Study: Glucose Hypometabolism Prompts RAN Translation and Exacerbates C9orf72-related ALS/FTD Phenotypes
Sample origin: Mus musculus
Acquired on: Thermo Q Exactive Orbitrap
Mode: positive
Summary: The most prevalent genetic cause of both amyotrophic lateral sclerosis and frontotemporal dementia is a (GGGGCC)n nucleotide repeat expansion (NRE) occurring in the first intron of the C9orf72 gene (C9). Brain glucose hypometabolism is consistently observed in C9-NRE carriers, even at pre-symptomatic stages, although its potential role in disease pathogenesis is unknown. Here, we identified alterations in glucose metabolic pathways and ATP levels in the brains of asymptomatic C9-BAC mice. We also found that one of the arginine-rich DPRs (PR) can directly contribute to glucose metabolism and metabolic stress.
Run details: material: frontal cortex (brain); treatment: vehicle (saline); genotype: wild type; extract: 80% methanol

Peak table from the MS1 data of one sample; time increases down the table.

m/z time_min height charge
164.074 2.90 2.3e4 -
180.174 2.90 2.2e4 -
375.300 2.90 2.2e4 -
271.165 2.90 2.1e4 -
212.129 2.90 2.1e4 -
234.184 2.92 4.5e4 -
218.190 2.92 3.6e4 -
239.138 2.92 3.6e4 -
574.232 2.92 3.4e4 -
238.143 2.92 2.8e4 -
206.139 2.92 2.6e4 -
242.211 2.92 2.2e4 -
294.242 2.94 8.4e4 1
125.090 2.94 6.7e4 -
309.261 2.94 6.3e4 -
156.121 2.99 4.0e4 -
244.932 3.01 2.6e4 -
251.219 3.03 1.0e5 -
247.096 3.03 3.6e4 -
168.946 3.03 3.2e4 -
127.061 3.03 2.2e4 -
163.125 3.03 2.1e4 -
299.099 3.12 2.9e4 -
260.185 3.19 1.1e5 -
206.190 3.21 3.7e5 1
298.096 3.21 2.3e5 -
88.112 3.21 2.4e4 -
134.060 3.27 2.5e4 -
172.112 3.29 2.4e4 -
199.990 3.31 2.4e4 -
146.060 3.31 2.3e4 -
184.060 3.34 2.1e5 1
120.065 3.36 1.0e5 -
152.081 3.36 3.0e4 -
135.055 3.36 2.8e4 -
158.964 3.36 2.3e4 -
79.021 3.38 2.7e4 -
211.118 3.38 2.3e4 -
444.893 3.38 2.3e4 -
321.165 3.38 2.2e4 -
